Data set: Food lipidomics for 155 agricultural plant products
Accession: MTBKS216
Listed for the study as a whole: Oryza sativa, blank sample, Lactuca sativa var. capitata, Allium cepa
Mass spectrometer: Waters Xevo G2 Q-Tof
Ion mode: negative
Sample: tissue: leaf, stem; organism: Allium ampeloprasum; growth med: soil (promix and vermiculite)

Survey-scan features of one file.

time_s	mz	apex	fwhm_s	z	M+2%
781	188.974	2.6e2	3	-	-
781	261.892	4.4e2	2	-	-
781	672.471	3.8e2	1	-	-
781	100.930	3.2e2	1	-	-
781	320.715	5.3e2	4	-	-
781	110.037	2.7e2	1	-	-
781	137.010	2.4e2	3	-	-
782	162.841	4.8e2	3	-	-
782	148.051	3.1e2	2	-	-
782	219.848	4.9e2	2	-	-
783	160.846	2.6e2	1	-	-
783	320.890	2.5e2	2	-	-
783	226.897	1.9e2	2	-	-
783	324.715	3.4e2	2	-	-
784	180.920	5.5e2	2	-	-
784	144.878	2.3e2	2	-	-
784	693.450	2.2e2	2	-	-
784	134.866	4.1e2	3	-	-
785	304.915	3.4e2	5	-	-
785	191.947	2.7e2	2	-	-
785	326.709	1.9e2	2	-	-
785	322.714	3.8e2	4	-	-
786	137.005	2.2e2	4	-	-
786	669.448	2.7e2	2	-	-
786	320.714	6.4e2	2	-	-
786	256.956	3.5e2	2	-	-
787	322.719	4.1e2	3	-	-
787	162.839	3.3e2	6	-	-
787	221.840	2.7e2	1	-	-
787	672.481	2.6e2	2	-	-
787	180.920	4.9e2	2	-	-
787	146.963	3.5e2	3	-	-
787	182.840	1.9e2	2	-	-
788	109.041	7.4e2	5	-	-
788	130.039	2.0e2	3	-	-
788	219.846	4.3e2	2	-	-
789	160.843	3.4e2	4	-	-
789	132.866	4.1e2	5	-	-
789	130.966	3.7e2	2	-	-
789	136.052	2.0e2	1	-	-
789	144.881	2.5e2	4	-	-
790	322.712	5.0e2	3	-	-
790	169.875	2.2e2	2	-	-
790	142.876	2.4e2	2	-	-
791	182.922	4.8e2	2	-	-
791	137.008	4.8e2	1	-	-
791	187.860	1.9e2	4	-	-
792	671.467	3.4e2	3	-	-
792	212.891	3.0e2	3	-	-
792	322.718	4.1e2	3	-	-
792	144.878	3.8e2	2	-	-
792	146.963	2.1e2	4	-	-
793	276.743	3.3e2	2	-	-
793	106.041	2.9e2	4	-	-
793	278.739	3.2e2	3	-	-
793	324.713	3.6e2	2	-	-
793	210.901	2.2e2	3	-	-
794	219.843	2.6e2	3	-	-
794	189.860	2.5e2	7	-	-
794	132.868	6.5e2	5	-	-
794	210.949	5.3e2	8	-	-
795	278.734	3.0e2	2	-	-
795	221.843	2.8e2	6	-	-
796	168.899	2.6e2	1	-	-
796	210.897	2.6e2	2	-	-
796	205.939	1.9e2	3	-	-
797	320.714	5.6e2	2	-	-
797	162.839	3.4e2	1	-	-
797	109.041	4.3e2	2	-	-
797	278.741	2.6e2	2	-	-
797	671.472	2.2e2	6	-	-
798	167.878	2.6e2	2	-	-
798	228.977	2.7e2	2	-	-
798	256.958	2.3e2	2	-	-
798	123.900	2.0e2	2	-	-
798	160.844	3.4e2	2	-	-
798	178.978	2.1e2	1	-	-
799	141.868	2.6e2	2	-	-
799	278.736	3.7e2	3	-	-
799	136.860	3.7e2	2	-	-
799	160.840	3.3e2	3	-	-
800	320.721	2.8e2	4	-	-
800	210.947	6.6e2	2	-	-
800	276.733	4.1e2	1	-	-
800	219.846	3.3e2	3	-	-
800	206.971	2.6e2	2	-	-
800	142.885	4.0e2	4	-	-
800	137.011	2.9e2	3	-	-
800	210.893	2.2e2	1	-	-
801	276.745	3.0e2	2	-	-
801	234.763	2.5e2	4	-	-
802	341.044	2.5e2	1	-	-
802	136.864	4.5e2	5	-	-
802	322.714	4.1e2	5	-	-
802	228.981	2.3e2	2	-	-
802	234.759	4.4e2	4	-	-
802	210.897	3.5e2	2	-	-
802	162.843	2.3e2	3	-	-
802	187.861	1.9e2	3	-	-
803	256.954	2.2e2	2	-	-
803	232.762	6.6e2	5	-	-
803	280.732	2.1e2	2	-	-
803	174.955	4.5e2	3	-	-
803	160.846	2.7e2	2	-	-
804	230.763	2.7e2	3	-	-
804	234.762	7.0e2	2	-	-
804	210.950	6.7e2	3	-	-
804	278.740	3.3e2	2	-	-
805	136.863	5.1e2	2	-	-
805	210.902	3.4e2	2	-	-
805	219.840	3.3e2	2	-	-
805	232.765	6.1e2	4	-	-
805	320.709	3.6e2	4	-	-
805	106.038	3.1e2	2	-	-
805	341.050	2.3e2	2	-	-
805	142.885	3.9e2	3	-	-
805	178.978	2.4e2	1	-	-
805	322.709	4.4e2	2	-	-
805	223.796	2.2e2	4	-	-
806	252.999	3.1e2	2	-	-
806	187.856	3.3e2	1	-	-
806	123.899	2.0e2	3	-	-
806	142.879	2.4e2	3	-	-
807	221.840	3.1e2	2	-	-
807	210.956	2.7e2	3	-	-
807	144.883	2.7e2	1	-	-
807	276.737	3.8e2	1	-	-
807	136.865	3.6e2	2	-	-
807	320.717	2.0e2	2	-	-
807	180.842	7.4e2	4	-	-
807	137.005	1.9e2	2	-	-
808	203.936	7.1e2	1	-	-
808	178.972	2.7e2	2	-	-
808	210.943	2.9e2	2	-	-
808	136.862	6.9e2	1	-	-
808	162.840	2.9e2	4	-	-
808	274.741	2.3e2	3	-	-
809	232.760	5.3e2	2	-	-
809	107.025	2.2e2	2	-	-
809	174.956	4.6e2	2	-	-
809	184.919	4.1e2	2	-	-
809	278.737	2.6e2	3	-	-
810	221.842	3.1e2	2	-	-
810	341.048	3.6e2	3	-	-
810	210.895	2.5e2	2	-	-
811	174.951	3.6e2	2	-	-
811	671.455	3.4e2	1	-	-
811	219.844	3.3e2	5	-	-
811	252.995	2.8e2	5	-	-
811	230.763	5.8e2	2	-	-
811	137.008	4.6e2	3	-	-
811	136.865	3.4e2	1	-	-
811	144.882	2.4e2	4	-	-
811	206.974	2.5e2	2	-	-
812	276.739	5.6e2	4	-	-
812	106.040	3.1e2	2	-	-
812	219.847	3.1e2	2	-	-
812	187.859	2.2e2	4	-	-
812	162.842	2.2e2	3	-	-
812	174.958	2.3e2	2	-	-
812	134.036	2.3e2	3	-	-
812	228.978	2.1e2	2	-	-
813	203.940	3.7e2	2	-	-
813	278.737	3.3e2	2	-	-
813	178.980	2.0e2	1	-	-
813	166.904	4.1e2	2	-	-
814	136.862	4.6e2	3	-	-
814	232.766	5.4e2	3	-	-
814	210.949	5.1e2	10	-	-
814	174.955	4.5e2	1	-	-
815	180.837	6.0e2	3	-	-
815	123.056	2.1e2	2	-	-
815	341.044	3.4e2	2	-	-
815	142.882	3.0e2	2	-	-
815	144.876	2.4e2	2	-	-
816	234.759	3.2e2	2	-	-
816	109.040	7.1e2	7	-	-
816	221.842	2.7e2	3	-	-
816	253.001	2.3e2	3	-	-
817	106.043	2.5e2	1	-	-
817	219.845	4.8e2	10	-	-
817	174.954	3.5e2	1	-	-
817	322.712	2.5e2	2	-	-
817	134.037	3.7e2	2	-	-
817	251.994	2.1e2	3	-	-
818	178.978	4.3e2	3	-	-
818	136.865	3.8e2	1	-	-
818	278.741	4.3e2	2	-	-
818	693.458	3.4e2	2	-	-
818	144.881	2.4e2	3	-	-
818	162.842	2.2e2	3	-	-
818	106.040	2.0e2	2	-	-
818	276.740	3.5e2	8	-	-
818	324.711	2.0e2	2	-	-
819	184.916	3.6e2	1	-	-
819	274.738	3.2e2	2	-	-
819	341.047	3.1e2	3	-	-
819	137.011	3.6e2	3	-	-
819	187.861	3.0e2	4	-	-
819	160.839	2.2e2	1	-	-
